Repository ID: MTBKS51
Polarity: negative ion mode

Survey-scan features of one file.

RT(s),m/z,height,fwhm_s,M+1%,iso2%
418,585.339,5.1e0,4,-,-
419,145.933,1.8e1,7,-,-
419,183.024,1.1e1,4,-,-
419,187.853,1.0e1,4,-,-
419,352.883,5.1e0,5,-,-
420,114.942,1.2e1,5,-,-
422,145.936,1.6e1,5,-,-
423,183.015,1.7e1,3,-,-
423,118.936,6.7e0,7,-,-
423,206.921,6.2e0,5,-,-
423,645.248,5.2e0,5,-,-
423,125.931,1.0e1,3,-,-
423,180.981,6.1e0,5,-,-
424,187.853,1.6e1,4,-,-
424,678.132,5.1e0,7,-,-
425,118.994,8.1e0,5,-,-
426,127.875,5.8e0,7,-,-
426,505.347,5.1e0,4,-,-
427,174.881,1.2e1,4,-,-
427,135.906,8.3e0,7,-,-
427,603.338,1.1e1,3,-,-
428,125.932,1.3e1,7,-,-
428,218.872,1.5e1,5,-,-
429,117.930,2.1e1,7,-,-
429,122.894,5.1e0,5,-,-
429,102.953,3.3e1,12,-,-
429,162.986,1.3e1,4,-,-
429,105.940,6.1e0,4,-,-
430,923.363,6.4e0,5,-,-
430,114.937,1.2e1,6,-,-
430,162.905,9.2e0,3,-,-
431,661.308,6.1e0,4,-,-
431,171.939,6.1e0,4,-,-
432,144.930,2.1e1,7,-,-
432,146.941,2.5e1,9,-,-
432,172.870,1.2e1,4,-,-
432,189.870,4.1e0,6,-,-
433,145.933,1.9e1,9,-,-
433,173.876,1.7e1,8,-,-
433,262.871,1.1e1,3,-,-
433,677.138,1.0e1,4,-,-
434,235.932,9.0e0,4,-,-
435,103.923,2.1e1,31,-,-
435,178.980,1.4e1,7,-,-
436,137.012,5.4e1,49,-,-
436,134.899,8.4e0,12,-,-
436,175.871,5.1e0,3,-,-
437,162.991,1.6e1,6,-,-
438,262.859,1.4e1,8,-,-
438,173.872,1.3e1,3,-,-
438,114.937,1.0e1,5,-,-
438,127.876,5.1e0,5,-,-
438,118.998,8.0e0,6,-,-
439,146.939,1.8e1,4,-,-
440,242.180,2.0e1,4,-,-
440,174.877,1.9e1,7,-,-
440,173.877,1.8e1,5,-,-
440,112.984,1.0e1,5,-,-
441,101.942,1.0e1,4,-,-
441,114.937,8.4e0,4,-,-
441,134.990,1.8e1,6,-,-
441,476.098,1.0e1,3,-,-
442,217.866,1.3e1,6,-,-
442,171.936,8.1e0,4,-,-
443,146.943,1.8e1,5,-,-
443,218.874,1.5e1,4,-,-
443,113.931,6.1e0,5,-,-
444,469.796,8.1e0,8,-,-
444,458.164,3.8e1,5,-,-
444,135.909,6.1e0,4,-,-
445,459.177,1.0e1,4,-,-
445,100.935,3.3e1,27,-,-
445,125.932,1.5e1,6,-,-
446,101.939,1.6e1,4,-,-
446,178.972,1.0e1,6,-,-
446,352.875,1.0e1,4,-,-
448,134.901,1.2e1,9,-,-
448,130.894,5.1e0,4,-,-
448,188.866,5.1e0,6,-,-
448,217.866,7.1e0,4,-,-
449,458.156,3.7e1,8,-,-
449,118.993,1.1e1,4,-,-
449,128.931,4.1e0,5,-,-
450,144.925,2.1e1,8,-,-
450,172.871,1.3e1,7,-,-
450,118.998,1.1e1,7,-,-
451,206.977,3.7e1,43,-,-
451,262.863,1.3e1,7,-,-
451,134.992,1.2e1,7,-,-
452,183.021,1.7e1,4,-,-
452,125.876,8.1e0,3,-,-
453,125.931,1.8e1,4,-,-
453,126.930,7.0e0,6,-,-
453,145.933,2.0e1,3,-,-
454,218.867,1.1e1,5,-,-
455,457.791,5.1e0,5,-,-
455,178.980,1.3e1,11,-,-
456,707.317,5.1e0,3,-,-
456,190.933,1.1e1,9,-,-
457,262.862,2.5e1,6,-,-
457,103.922,2.0e1,4,-,-
458,217.867,9.1e0,3,-,-
458,134.898,8.7e0,5,-,-
458,130.890,4.4e0,5,-,-
459,183.012,1.1e1,8,-,-
460,217.859,1.1e1,3,-,-
461,118.999,8.1e0,3,-,-
461,160.898,6.1e0,8,-,-
462,134.904,7.6e0,4,-,-
462,135.907,7.1e0,4,-,-
462,183.018,1.1e1,4,-,-
462,172.868,9.1e0,3,-,-
463,147.895,6.7e0,4,-,-
463,102.952,4.0e1,47,-,-
463,143.989,6.0e0,5,-,-
464,115.923,5.0e1,41,-,-
464,145.937,1.6e1,6,-,-
464,101.943,1.2e1,7,-,-
465,190.927,1.1e1,5,-,-
465,118.992,7.9e0,10,-,-
465,206.975,2.8e1,10,-,-
465,101.937,1.1e1,5,-,-
466,162.986,1.6e1,8,-,-
466,134.990,1.2e1,15,-,-
466,589.350,5.1e0,4,-,-
467,174.881,1.3e1,4,-,-
468,118.932,9.1e0,7,-,-
468,555.288,6.1e0,4,-,-
468,127.943,4.1e0,4,-,-
469,183.017,1.4e1,4,-,-
469,114.935,1.0e1,10,-,-
469,155.878,5.1e0,4,-,-
470,113.935,6.1e0,7,-,-
470,146.941,2.5e1,8,-,-
471,125.878,8.5e0,8,-,-
472,144.930,2.6e1,8,-,-
472,143.993,1.0e1,5,-,-
472,169.875,6.1e0,5,-,-
472,112.989,1.0e1,4,-,-
472,118.930,7.2e0,6,-,-
473,118.996,1.2e1,7,-,-
474,127.869,8.1e0,2,-,-
475,117.932,2.7e1,66,-,-
475,173.877,2.7e1,5,-,-
475,112.994,7.1e0,8,-,-
475,206.980,3.3e1,3,-,-
475,144.926,2.0e1,4,-,-
475,135.900,8.1e0,11,-,-
476,137.012,4.5e1,42,-,-
477,103.924,2.3e1,19,-,-
477,183.016,1.5e1,4,-,-
477,125.872,6.7e0,4,-,-
478,206.975,3.7e1,4,-,-
478,188.859,9.1e0,6,-,-
478,225.897,7.1e0,5,-,-
478,114.941,1.1e1,4,-,-
479,118.995,1.3e1,6,-,-
479,135.903,9.1e0,4,-,-
479,469.796,8.1e0,5,-,-
479,562.096,3.5e1,3,-,-
480,563.104,3.0e1,3,-,-
480,125.931,2.0e1,20,-,-
480,146.939,2.4e1,7,-,-
480,136.896,6.3e0,10,-,-
482,178.858,6.2e0,6,-,-
482,200.856,6.1e0,7,-,-
482,155.874,5.1e0,3,-,-
483,634.028,7.8e0,4,-,-
484,173.872,1.9e1,8,-,-
484,190.927,1.2e1,4,-,-
484,171.937,5.1e0,5,-,-
485,162.983,1.7e1,12,-,-
485,145.936,2.5e1,14,-,-
486,180.903,6.1e0,6,-,-
487,118.999,1.2e1,7,-,-
487,118.930,9.5e0,5,-,-
488,103.922,1.9e1,7,-,-
488,174.878,1.4e1,3,-,-
488,206.974,2.9e1,9,-,-
488,134.988,1.7e1,4,-,-
488,190.930,1.1e1,7,-,-
488,534.117,1.0e1,4,-,-
488,172.865,8.2e0,10,-,-
488,178.972,7.1e0,6,-,-
488,126.938,5.2e0,3,-,-
489,206.978,3.0e1,11,-,-
489,144.928,2.8e1,5,-,-
489,563.108,2.2e1,6,-,-
489,173.933,6.7e0,6,-,-
489,114.937,1.1e1,6,-,-
490,173.877,1.9e1,7,-,-
490,128.930,9.1e0,8,-,-
491,352.864,1.0e1,4,-,-
491,126.940,8.2e0,3,-,-
491,171.939,5.1e0,4,-,-
491,190.926,1.1e1,7,-,-
492,145.931,2.1e1,4,-,-
492,137.014,3.4e1,11,-,-
492,144.924,2.8e1,4,-,-
492,112.987,8.1e0,9,-,-
493,469.785,7.1e0,5,-,-
493,114.941,1.4e1,5,-,-
493,127.875,8.1e0,3,-,-
493,127.943,7.1e0,3,-,-
493,334.781,5.0e0,4,-,-
494,144.928,2.5e1,6,-,-
494,562.114,1.3e1,5,-,-
494,171.881,5.6e0,5,-,-
495,125.877,9.1e0,3,-,-
495,103.925,1.8e1,20,-,-
496,469.766,7.1e0,5,-,-
496,102.950,4.1e1,24,-,-
496,511.269,1.0e1,6,-,-
496,122.906,4.1e0,4,-,-
497,145.937,2.3e1,4,-,-
497,563.120,8.1e0,5,-,-
497,187.849,1.2e1,8,-,-
498,144.925,3.1e1,6,-,-
499,206.978,3.3e1,12,-,-
499,172.872,1.3e1,5,-,-
499,134.903,1.2e1,5,-,-
499,127.875,5.1e0,6,-,-
499,173.873,2.6e1,15,-,-
499,146.946,2.2e1,6,-,-
499,165.902,5.1e0,4,-,-
500,130.898,5.1e0,6,-,-
500,352.853,1.1e1,5,-,-
501,171.880,8.1e0,5,-,-
502,117.936,2.2e1,4,-,-
502,511.260,1.7e1,5,-,-
502,183.013,1.5e1,6,-,-
502,114.939,1.4e1,4,-,-
502,136.897,7.1e0,3,-,-
503,146.941,2.7e1,9,-,-
503,469.789,1.4e1,4,-,-
503,172.867,1.2e1,5,-,-
503,135.909,1.1e1,4,-,-
504,272.794,8.1e0,5,-,-
504,218.877,1.5e1,7,-,-
504,134.896,9.7e0,5,-,-
505,134.989,1.2e1,16,-,-
506,206.980,3.0e1,6,-,-
506,190.926,1.6e1,6,-,-
507,352.857,1.1e1,7,-,-
507,112.990,9.1e0,9,-,-
507,420.770,5.1e0,4,-,-
507,930.469,4.1e0,6,-,-
507,118.998,1.0e1,5,-,-
507,135.902,7.1e0,5,-,-
507,122.899,6.1e0,6,-,-
507,110.956,5.1e0,5,-,-
508,187.851,1.1e1,5,-,-
508,143.991,5.1e0,10,-,-
509,162.986,2.4e1,21,-,-
509,114.941,1.9e1,4,-,-
509,178.985,1.3e1,4,-,-
509,215.858,4.1e0,4,-,-
510,165.903,8.1e0,4,-,-
510,134.994,1.5e1,5,-,-
511,174.880,1.7e1,3,-,-
511,378.769,6.1e0,8,-,-
512,102.951,3.8e1,20,-,-
512,145.935,2.1e1,7,-,-
512,112.985,1.1e1,7,-,-
513,175.878,6.1e0,4,-,-
513,262.863,1.7e1,5,-,-
514,198.869,5.1e0,5,-,-
514,114.938,1.4e1,5,-,-
515,206.978,2.8e1,6,-,-
515,110.948,5.1e0,3,-,-
515,103.922,2.1e1,24,-,-
515,190.932,1.3e1,4,-,-
515,199.858,1.1e1,4,-,-
516,263.867,8.4e0,7,-,-
517,134.992,1.3e1,6,-,-
517,217.870,1.0e1,4,-,-
518,173.876,2.2e1,15,-,-
518,145.931,2.1e1,7,-,-
518,200.859,6.8e0,6,-,-
518,174.878,1.7e1,6,-,-
518,178.985,1.2e1,5,-,-
518,135.907,7.1e0,5,-,-
519,112.987,9.1e0,9,-,-
519,173.934,7.1e0,4,-,-
519,183.016,1.6e1,7,-,-
519,235.935,6.1e0,7,-,-
520,218.868,1.7e1,6,-,-
520,174.881,1.6e1,4,-,-
520,114.942,1.5e1,6,-,-
521,117.932,3.1e1,18,-,-
522,172.869,1.4e1,5,-,-
523,144.929,3.3e1,3,-,-
523,178.977,1.4e1,4,-,-
523,272.790,1.1e1,5,-,-
523,104.928,8.1e0,4,-,-
525,134.900,1.1e1,4,-,-
525,125.878,6.1e0,3,-,-
525,135.909,1.1e1,4,-,-
525,171.870,4.1e0,4,-,-
526,126.939,6.1e0,4,-,-
526,146.943,2.5e1,18,-,-
527,118.995,1.4e1,4,-,-
527,144.925,3.4e1,7,-,-
527,206.974,2.7e1,12,-,-
528,125.932,2.9e1,39,-,-
528,190.927,1.3e1,5,-,-
528,136.904,9.1e0,4,-,-
529,117.932,3.3e1,14,-,-
529,145.938,2.6e1,6,-,-
529,469.779,8.3e0,3,-,-
529,127.871,6.8e0,2,-,-
530,134.896,1.9e1,9,-,-
531,173.871,1.7e1,3,-,-
532,103.919,1.7e1,3,-,-
532,110.948,5.5e0,3,-,-
532,273.803,5.1e0,4,-,-
534,178.984,1.2e1,4,-,-
534,173.877,2.0e1,4,-,-
534,173.941,4.1e0,5,-,-
535,206.975,2.4e1,5,-,-
535,112.990,9.1e0,7,-,-
535,218.873,1.7e1,14,-,-
536,143.988,6.1e0,4,-,-
536,130.889,5.1e0,5,-,-
537,556.020,1.9e1,3,-,-
537,216.858,7.1e0,7,-,-
538,502.103,1.7e1,4,-,-
538,824.266,5.1e0,3,-,-
539,511.098,3.0e1,6,-,-
539,145.932,2.1e1,24,-,-
539,529.126,6.1e0,4,-,-
539,126.937,5.8e0,2,-,-
539,501.131,2.0e1,6,-,-
539,532.093,1.7e1,6,-,-
539,113.926,5.1e0,3,-,-
540,112.984,9.2e0,4,-,-
541,127.868,4.1e0,3,-,-
541,469.783,9.1e0,6,-,-
542,146.944,1.9e1,5,-,-
542,352.855,9.1e0,7,-,-
542,154.947,5.1e0,6,-,-
542,633.015,4.1e0,6,-,-
542,103.924,2.0e1,18,-,-
542,118.933,9.1e0,5,-,-
543,173.938,6.8e0,5,-,-
544,118.995,1.3e1,4,-,-
544,206.976,3.1e1,7,-,-
544,130.892,5.1e0,4,-,-
545,117.929,2.4e1,6,-,-
545,221.156,1.8e1,4,-,-
545,532.096,1.3e1,11,-,-
545,237.115,8.1e0,5,-,-
545,244.889,4.1e0,3,-,-
545,236.106,3.5e1,6,-,-
546,136.895,1.2e1,11,-,-
546,676.005,1.1e1,4,-,-
546,178.982,1.0e1,4,-,-
546,217.857,8.7e0,3,-,-
546,171.933,7.1e0,7,-,-
547,101.942,2.0e1,4,-,-
547,645.048,6.1e0,3,-,-
547,128.932,5.1e0,6,-,-
547,631.013,8.7e0,5,-,-
547,147.894,5.1e0,6,-,-
548,174.872,1.7e1,4,-,-
548,648.017,7.1e0,9,-,-
548,123.911,6.1e0,4,-,-
548,557.004,7.1e0,5,-,-
549,112.990,8.1e0,10,-,-
549,531.090,4.3e1,7,-,-
549,146.940,2.0e1,6,-,-
550,134.900,1.4e1,3,-,-
550,113.930,6.4e0,7,-,-
550,580.072,5.1e0,5,-,-
551,102.951,4.2e1,36,-,-
551,125.873,5.7e0,3,-,-
551,162.982,1.5e1,5,-,-
551,676.022,9.1e0,7,-,-
552,368.978,1.8e1,13,-,-
553,145.936,2.5e1,8,-,-
553,134.991,1.4e1,9,-,-
553,125.878,9.1e0,5,-,-
553,130.893,5.1e0,6,-,-
554,178.971,7.1e0,6,-,-
554,103.920,1.7e1,10,-,-
554,112.986,1.0e1,8,-,-
556,293.176,1.8e1,4,-,-
556,101.940,1.8e1,3,-,-
556,125.875,7.1e0,8,-,-
556,144.924,3.5e1,6,-,-
556,173.873,2.2e1,7,-,-
556,118.934,1.6e1,6,-,-
557,102.952,3.4e1,7,-,-
557,262.860,1.5e1,4,-,-
557,190.928,8.9e0,4,-,-
557,142.936,7.1e0,6,-,-
557,236.112,3.0e1,4,-,-
557,183.017,1.4e1,5,-,-
557,126.933,7.1e0,4,-,-
557,378.779,7.1e0,2,-,-
